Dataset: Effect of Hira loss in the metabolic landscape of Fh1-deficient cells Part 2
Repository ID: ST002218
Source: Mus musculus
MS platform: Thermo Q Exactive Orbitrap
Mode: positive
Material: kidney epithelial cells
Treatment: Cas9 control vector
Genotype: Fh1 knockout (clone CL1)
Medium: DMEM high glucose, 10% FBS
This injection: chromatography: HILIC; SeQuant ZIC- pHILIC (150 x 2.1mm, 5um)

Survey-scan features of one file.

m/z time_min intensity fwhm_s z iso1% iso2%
322.832 18.16 2.2e6 9 - - -
366.822 18.16 1.5e6 9 - - -
160.901 18.18 4.4e7 11 1 1 14
282.839 18.18 6.1e6 9 1 2 21
176.875 18.20 1.6e7 10 1 1 21
94.930 18.20 6.8e6 11 - - -
216.868 18.20 3.9e6 10 - - -
298.813 18.20 2.8e6 9 - - -
250.051 18.28 5.9e6 32 1 7 8
128.953 18.37 1.9e7 5 1 1 -
234.918 18.37 3.1e6 4 - - -
168.946 18.37 3.0e6 5 - - -
250.892 18.37 2.3e6 6 - - -
274.910 18.37 1.7e6 6 - - -
102.128 18.96 1.8e6 63 - - -
102.128 19.45 1.7e6 23 - - -
79.021 19.63 1.7e6 45 1 3 -
102.128 19.67 1.7e6 14 - - -
128.953 19.88 1.6e6 44 - - -
79.021 20.01 1.7e6 22 - - -
102.128 20.01 1.7e6 27 - - -
79.021 20.10 1.9e6 6 - - -
304.248 20.16 3.8e6 252 1 18 -
287.221 20.16 1.7e6 252 - - -
171.113 20.20 5.0e6 234 - - -
102.128 20.35 1.6e6 9 - - -
102.128 20.54 1.7e6 9 - - -
79.021 20.57 1.7e6 119 - - -
102.128 21.03 1.8e6 72 - - -
403.232 21.16 9.2e6 11 1 22 4
276.196 21.16 3.5e6 20 1 18 -
425.214 21.16 1.6e6 11 1 25 -
288.253 21.22 2.2e6 13 1 16 -
146.165 22.10 2.3e6 11 - - -
171.113 22.27 4.7e6 18 - - -
146.165 22.40 2.2e6 18 - - -
102.128 22.44 1.3e6 32 - - -
102.128 22.59 1.3e6 14 - - -
83.060 23.33 2.0e6 112 - - -
146.165 24.42 1.2e6 9 - - -
171.113 24.74 5.2e6 149 - - -
83.060 24.93 2.0e6 78 - - -
